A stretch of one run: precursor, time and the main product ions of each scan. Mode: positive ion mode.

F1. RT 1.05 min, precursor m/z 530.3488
88.1071 20
132.1474 100
261.0405 35

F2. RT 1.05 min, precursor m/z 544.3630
88.1122 24
184.0714 100
526.3258 42
527.1900 10

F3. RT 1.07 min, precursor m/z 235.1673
98.9748 8
98.9842 2
158.0108 11
179.1068 23
235.1660 100

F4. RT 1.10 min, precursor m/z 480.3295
175.0148 3
231.0711 1
339.2539 11
420.1934 20
436.2697 17
439.3216 3
463.2099 21
463.2379 10
471.8211 3
480.3319 100

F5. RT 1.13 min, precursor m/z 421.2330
146.9773 8
256.9730 9
256.9986 25
259.9397 1
321.1465 14
338.9680 5
421.2279 100

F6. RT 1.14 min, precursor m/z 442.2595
119.0860 8
135.0841 7
199.1183 4
207.1012 8
263.1266 33
291.1188 2
397.2002 100
442.2577 71

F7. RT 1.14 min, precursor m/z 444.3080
119.0820 10
133.0672 5
199.0725 15
299.1617 19
323.9555 5
399.2109 8
399.2524 100
427.2231 14
427.3051 11
427.3868 3

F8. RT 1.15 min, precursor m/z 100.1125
55.0582 78
59.0542 16
83.0881 78
100.1145 100

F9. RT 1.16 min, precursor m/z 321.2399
200.9767 2
260.9657 4
321.2384 100

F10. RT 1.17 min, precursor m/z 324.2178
149.0217 100
243.2081 40
279.1015 69
279.1598 68
282.1855 15
307.2165 11

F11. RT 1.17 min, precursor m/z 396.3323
85.1027 28
89.0573 19
133.0851 29
239.1392 16
239.1588 47
275.9317 8
351.0932 19
379.2742 10
379.3080 100

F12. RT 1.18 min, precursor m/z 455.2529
59.0657 32
119.0853 3
272.8608 5
395.1736 3
455.2493 100

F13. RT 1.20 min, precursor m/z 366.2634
88.1146 100
91.0541 5
223.1097 11
279.0881 35
279.1056 13
282.1912 13
349.2289 14
366.2605 51

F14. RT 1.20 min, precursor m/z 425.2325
133.0635 100
157.1041 14

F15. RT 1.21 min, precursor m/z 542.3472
88.1109 5
100.1152 4
128.1189 2
146.9863 3
249.1048 3
337.0279 13
337.2739 9
371.2199 4
483.2647 16
525.1802 100
542.3509 10

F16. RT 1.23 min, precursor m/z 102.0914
58.0685 7
60.0481 98
60.0840 12
74.0997 6
102.0941 100

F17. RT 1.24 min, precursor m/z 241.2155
54.9897 8
86.0613 4
98.9762 100
130.0880 3
140.0012 39
158.9940 15
159.0322 27
180.9788 65
181.0262 4
200.0600 9

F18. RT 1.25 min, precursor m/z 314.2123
91.0526 11
92.0575 3
119.0851 100
143.0865 2
149.0118 2
149.0216 8
150.0265 4
205.0833 3
206.0903 3
249.1702 10
261.1641 7
261.2214 5
279.1717 31
279.2323 5
297.0841 2
297.2325 2
297.2520 5
314.2128 23

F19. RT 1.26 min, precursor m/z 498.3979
88.1133 1
89.0629 10
107.0853 5
133.0855 17
177.1162 4
221.1402 8
327.2098 14
372.9622 13
372.9764 7
481.3792 42
498.4015 100

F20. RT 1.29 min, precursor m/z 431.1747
57.0739 2
83.0509 2
147.0816 2
147.1192 2
215.1482 3
223.0555 9
243.0246 10
271.2070 11
279.1112 4
319.0529 8
335.1836 5
375.1093 6
431.1767 100

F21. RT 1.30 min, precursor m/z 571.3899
89.0706 2
101.1043 5
133.0853 9
177.1129 9
309.2778 31
357.2809 2
405.1640 5
437.1836 14
437.2087 11
447.1031 5
465.2205 28
513.0970 9
545.3602 69
553.8678 28
553.8947 5
571.3922 100

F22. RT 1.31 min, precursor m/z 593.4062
59.0648 6
87.0456 4
89.0625 8
111.0466 3
119.0847 9
120.0900 3
129.0547 4
131.0727 3
133.0646 18
133.0849 15
155.0669 8
221.1423 5
239.1513 6
279.1264 8
280.1283 10
283.1690 8
291.2670 6
309.2789 49
310.2892 2
375.1968 3
395.0910 6
395.1034 3
413.1878 8
414.1987 52
426.2993 3
435.2557 5
449.1527 3
450.1584 9
451.1357 20
548.2628 18
548.2831 45
567.3770 40
574.0494 8
575.8833 73
584.8907 8
593.4050 100

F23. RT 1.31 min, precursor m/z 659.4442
89.0583 21
133.0914 10
177.1105 11
309.2781 53
503.3006 5
633.4017 19
633.4248 6
641.9225 78
642.4097 23
659.4419 100

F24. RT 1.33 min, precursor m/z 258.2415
87.0817 4
88.1200 11
98.9729 12
157.0193 33
174.1358 8
175.9802 21
230.2527 100
240.2264 6

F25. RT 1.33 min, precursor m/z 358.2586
119.0833 2
133.0679 5
135.0874 3
135.0962 4
145.1086 3
149.0246 5
152.0558 5
161.0910 3
193.1241 6
211.1364 3
221.1129 7
228.0993 4
229.0423 14
247.0556 3
253.1385 6
253.1539 5
256.9628 29
263.2012 4
265.0657 5
281.2129 18
309.2036 33
313.1508 24
341.0947 100
341.1224 3
358.2609 8

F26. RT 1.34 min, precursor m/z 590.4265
89.0576 1
121.0630 1
133.0845 3
177.1188 2
209.1164 1
221.1377 2
247.1954 2
247.2099 1
279.1603 1
291.2308 7
335.2570 1
379.2829 1
447.2670 11
470.1289 1
517.2749 1
529.3751 1
530.1492 1
530.2076 1
545.2411 3
573.3982 33
590.4280 100

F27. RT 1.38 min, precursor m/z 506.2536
83.0498 3
105.0654 5
225.1256 7
229.0838 7
249.1017 23
263.0927 5
365.2691 100
369.1749 29
489.2147 35
489.2444 12
506.2544 7

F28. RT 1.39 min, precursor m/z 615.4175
89.0604 2
133.0850 8
239.1489 11
243.1147 15
309.2749 40
309.2960 13
494.1600 5
589.3823 44
589.4036 44
597.8833 12
597.9026 91
598.3876 18
606.8813 12
615.4126 100

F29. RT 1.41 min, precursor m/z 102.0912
57.0704 2
58.0682 9
60.0477 100
60.0854 14
74.0979 5
102.0931 97

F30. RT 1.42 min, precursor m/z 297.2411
69.0700 8
153.0662 51
153.0959 25
195.9098 100

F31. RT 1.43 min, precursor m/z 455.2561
59.0619 36
59.0707 9
314.2766 28
455.2532 100

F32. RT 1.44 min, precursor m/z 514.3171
83.0930 21
100.1185 35
454.1800 100

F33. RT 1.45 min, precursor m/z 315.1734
91.0564 21
91.0704 3
115.0517 9
117.0692 100
193.0981 6
315.1767 53

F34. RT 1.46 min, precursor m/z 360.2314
105.0336 22
163.0757 100
240.9904 10
343.1060 27
343.1473 11
343.1640 11
360.2348 56

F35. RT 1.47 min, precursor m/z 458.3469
89.0653 3
119.0837 4
121.0597 8
165.0961 4
247.2128 12
291.2297 8
315.1764 66
399.2202 7
441.2213 10
441.3225 66
458.3459 100

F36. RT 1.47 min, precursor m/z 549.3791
59.0624 5
89.0599 5
95.0850 2
111.0436 5
119.0922 9
133.0863 18
177.1214 7
195.1195 2
309.2773 78
341.1351 48
383.1339 7
429.1090 46
523.3436 41
523.3636 18
531.8625 28
532.4001 12
549.3833 100

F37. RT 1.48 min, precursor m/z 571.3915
89.0683 3
177.1182 9
309.2802 52
407.1083 14
449.1208 44
511.2144 10
545.3624 95
553.8820 100
562.8694 5
562.8961 16
571.3830 74

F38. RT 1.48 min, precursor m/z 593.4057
87.0456 1
89.0631 8
119.0832 12
120.0893 9
133.0653 10
133.0865 12
177.1137 11
195.1215 3
272.1458 2
279.1190 7
280.1138 8
283.1753 10
287.1399 3
291.2707 1
309.2791 40
357.2730 10
375.1873 4
375.2079 2
414.2033 13
435.2545 3
511.2016 6
548.2732 50
561.3151 6
567.3749 43
575.8586 9
575.8864 47
584.8928 11
593.4052 100

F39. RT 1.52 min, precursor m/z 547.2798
59.0630 24
119.0865 22
339.0018 75
383.1427 100
404.2392 62
427.1748 63
443.0812 65

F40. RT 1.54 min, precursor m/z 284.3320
88.1125 7
98.9844 4
114.9591 1
127.0911 2
141.1008 3
161.0927 4
199.0285 1
199.1938 3
207.1734 2
214.1555 1
224.1421 3
225.1035 4
239.1428 15
239.1577 3
242.1917 5
249.1842 6
254.1042 3
266.2822 2
267.1420 5
267.2341 13
284.3303 100

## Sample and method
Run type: pooled QC
Method: positive ion mode
Title: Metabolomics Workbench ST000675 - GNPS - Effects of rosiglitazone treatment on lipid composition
